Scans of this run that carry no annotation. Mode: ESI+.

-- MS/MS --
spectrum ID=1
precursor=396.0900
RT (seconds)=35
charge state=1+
78.061  3
98.975  17
110.975  6
116.071  10
116.986  6
128.986  9
146.996  5
158.997  5
185.042  27
219.018  66
224.024  7
231.048  100
237.028  92
266.034  8
278.035  8
312.163  14
368.062  15
396.095  86

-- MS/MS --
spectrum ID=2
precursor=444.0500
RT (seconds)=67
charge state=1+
84.960  6
96.877  3
98.975  20
101.957  4
110.985  4
116.986  5
128.842  4
128.986  16
198.008  6
238.003  19
240.018  89
256.013  67
258.028  45
262.002  18
268.013  7
274.024  20
280.012  100
296.007  23
298.023  60
314.018  22
338.018  20
356.030  7
412.738  4

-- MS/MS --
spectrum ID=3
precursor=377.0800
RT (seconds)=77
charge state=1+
106.048  1
152.034  18
158.997  3
163.039  10
173.011  2
180.029  100
185.021  9
197.042  3
198.039  19
215.053  17
291.074  4
309.086  8
377.083  20

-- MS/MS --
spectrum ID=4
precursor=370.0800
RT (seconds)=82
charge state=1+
81.027  3
99.019  4
110.060  4
138.055  18
139.064  4
140.070  4
141.018  3
157.013  5
160.040  8
166.050  29
175.024  5
178.050  13
196.061  4
205.038  5
206.045  15
219.016  7
234.040  25
307.846  3
324.071  12
352.067  100

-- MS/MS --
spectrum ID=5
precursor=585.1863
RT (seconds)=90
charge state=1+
125.017  6
127.032  21
179.991  3
226.151  3
228.987  3
302.059  4
320.071  29
374.193  3
379.144  25
482.123  12
541.196  100
542.111  3
565.969  4
585.178  3

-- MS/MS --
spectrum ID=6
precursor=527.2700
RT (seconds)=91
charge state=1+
83.076  5
98.097  8
100.076  7
102.016  5
136.128  5
155.118  10
157.826  5
251.071  11
265.086  11
445.753  6
464.255  7
464.385  6
477.509  6
493.280  7
498.240  9
527.270  100

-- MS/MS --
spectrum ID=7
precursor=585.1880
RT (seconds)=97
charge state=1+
127.033  4
137.167  3
145.068  3
204.884  4
247.053  7
264.080  16
274.065  33
292.074  15
302.059  18
320.071  28
361.137  4
379.143  75
423.133  67
506.682  4
541.196  100
585.188  33

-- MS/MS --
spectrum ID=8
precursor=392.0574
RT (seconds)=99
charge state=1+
125.023  4
149.023  12
150.027  4
160.037  6
167.034  3
197.006  11
218.043  47
227.016  84
227.039  3
342.744  3
392.057  100

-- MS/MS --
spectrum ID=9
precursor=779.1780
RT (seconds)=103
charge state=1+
83.055  3
227.015  4
245.063  52
392.059  24
410.106  100

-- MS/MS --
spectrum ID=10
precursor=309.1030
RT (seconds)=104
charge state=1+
91.054  2
119.049  11
127.039  1
144.066  1
147.044  100
149.108  4
193.097  38
203.081  10
205.097  4
221.092  49
222.076  2
236.092  2
248.079  7
249.087  6

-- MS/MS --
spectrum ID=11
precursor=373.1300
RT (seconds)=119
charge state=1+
85.028  7
91.054  1
95.049  2
97.028  2
109.028  1
110.060  5
119.049  4
120.052  3
127.039  1
138.055  3
147.044  38
148.047  50
150.055  3
166.050  3
178.050  4
193.061  4
194.045  100

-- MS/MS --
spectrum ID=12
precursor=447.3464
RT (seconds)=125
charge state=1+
137.047  4
153.055  4
166.050  4
177.213  3
181.037  12
196.061  61
197.974  3
224.056  100
242.066  17

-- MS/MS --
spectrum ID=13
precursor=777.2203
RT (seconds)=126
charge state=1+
85.029  2
95.049  3
110.060  5
122.060  3
123.044  5
137.047  5
138.055  4
151.027  1
153.054  4
164.034  2
165.042  1
166.050  87
168.066  1
179.058  2
181.037  12
194.045  100
195.053  1
196.061  58
212.056  35
224.056  92
225.064  2
242.066  20
447.347  2

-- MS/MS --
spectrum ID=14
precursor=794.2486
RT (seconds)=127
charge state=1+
123.044  1
137.047  3
153.055  4
164.035  1
166.050  14
168.066  1
181.037  10
194.045  17
196.061  60
212.056  12
224.056  100
225.064  2
242.066  51
447.347  2

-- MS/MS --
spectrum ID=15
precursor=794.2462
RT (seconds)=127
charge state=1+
85.029  1
123.044  1
137.048  3
153.054  4
164.034  1
166.050  15
168.066  2
181.037  10
194.045  18
196.061  57
212.056  12
224.056  100
225.064  2
242.066  55
447.349  2

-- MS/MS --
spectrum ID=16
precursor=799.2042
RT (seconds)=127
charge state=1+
119.049  4
156.832  4
185.042  71
203.053  9
231.049  39
262.101  4
265.086  9
293.113  6
359.228  5
396.091  17
407.782  4
409.097  5
426.102  100

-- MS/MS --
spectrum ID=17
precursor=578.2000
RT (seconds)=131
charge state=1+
85.029  2
138.055  3
140.070  2
145.076  2
150.055  6
157.076  25
203.081  100
214.071  8
325.119  11
342.145  30
429.403  2
578.195  2

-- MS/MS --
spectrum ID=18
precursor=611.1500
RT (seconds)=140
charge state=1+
118.086  100
119.090  19
139.850  4
193.900  4
299.055  33
316.073  4
325.072  6
353.064  6
367.080  13
395.077  22
407.283  4
413.088  40
431.097  5
493.552  5
494.291  6
600.902  5

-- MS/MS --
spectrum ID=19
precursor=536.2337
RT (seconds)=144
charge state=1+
76.022  29
81.034  7
111.880  6
137.023  5
142.042  5
162.022  41
166.050  7
179.049  100
193.123  41
211.133  67
233.059  25
287.055  23
288.059  26
308.091  68
366.116  8
500.153  7

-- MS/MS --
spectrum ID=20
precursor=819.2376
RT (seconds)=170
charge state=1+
81.034  2
109.028  2
110.897  1
119.049  3
121.028  17
147.044  5
151.039  2
172.049  1
175.039  31
177.055  3
207.065  100
265.071  7
351.108  5
369.119  2
539.869  2
744.001  1

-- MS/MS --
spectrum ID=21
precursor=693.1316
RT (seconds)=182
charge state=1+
202.909  3
292.151  2
303.245  2
367.013  5
373.022  4
375.038  8
381.029  4
383.008  4
385.023  52
389.020  17
397.024  4
399.040  32
401.017  40
403.034  100
409.024  4
415.036  3
417.049  41
419.029  14
421.043  13
427.035  14
441.050  10
445.044  19
457.046  3
469.046  19
483.062  12
487.055  12
501.073  25
519.077  4
665.137  3
687.361  3

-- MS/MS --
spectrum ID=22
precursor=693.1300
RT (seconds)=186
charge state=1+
76.004  4
78.907  4
258.030  4
294.849  4
311.940  4
336.351  4
381.028  5
387.038  6
389.053  5
397.022  6
399.039  81
403.032  15
415.034  73
417.049  100
427.035  4
433.046  25
435.061  6
445.045  5
455.064  18
469.049  4
471.054  5
473.076  5
483.060  36
501.068  17

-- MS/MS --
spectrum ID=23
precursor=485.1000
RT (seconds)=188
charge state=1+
79.101  5
111.081  13
219.174  100
237.185  13
410.941  6
467.093  29
474.220  6
485.105  14

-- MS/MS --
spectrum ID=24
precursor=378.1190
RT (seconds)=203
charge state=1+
109.029  2
123.012  2
129.018  3
164.903  2
169.065  2
183.081  2
185.082  5
211.075  29
215.070  82
257.081  100
264.904  2
369.687  2

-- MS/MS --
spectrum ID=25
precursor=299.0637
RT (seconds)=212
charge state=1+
109.107  5
134.021  100
255.073  42
299.062  34

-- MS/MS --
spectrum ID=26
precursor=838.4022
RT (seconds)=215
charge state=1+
85.101  6
120.840  4
170.100  26
231.042  6
272.118  22
277.215  11
335.206  6
352.232  7
426.267  10
455.256  5
511.284  8
529.293  100
672.161  6
676.347  25

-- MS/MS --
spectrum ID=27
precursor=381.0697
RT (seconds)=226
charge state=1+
134.978  3
160.038  6
188.033  4
216.027  100
381.070  31

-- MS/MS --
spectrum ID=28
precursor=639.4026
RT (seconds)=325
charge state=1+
134.899  1
223.151  1
316.074  1
457.270  2
471.285  2
489.297  2
533.326  2
547.338  7
563.352  15
581.361  26
603.379  2
621.395  15
639.403  100

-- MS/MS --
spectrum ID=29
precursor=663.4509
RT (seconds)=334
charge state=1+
86.096  2
89.060  2
133.101  2
147.116  1
173.132  2
184.073  31
185.077  6
191.143  1
223.170  6
236.901  1
327.078  23
359.685  1
383.141  41
439.142  2
439.203  61
495.266  100
551.328  65
607.392  34
644.774  1
663.458  14

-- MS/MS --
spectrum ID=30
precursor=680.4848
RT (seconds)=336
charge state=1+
97.006  2
327.078  12
383.141  31
439.203  48
495.266  100
535.096  2
548.353  2
551.328  48
551.504  3
607.391  58
663.454  33

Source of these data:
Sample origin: Zea mays, Bacillus subtilis
MS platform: Q-Exactive
Preparation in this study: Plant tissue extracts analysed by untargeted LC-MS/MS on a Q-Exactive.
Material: sprout
Time: time point T2
Dataset: Corn Time Laps II
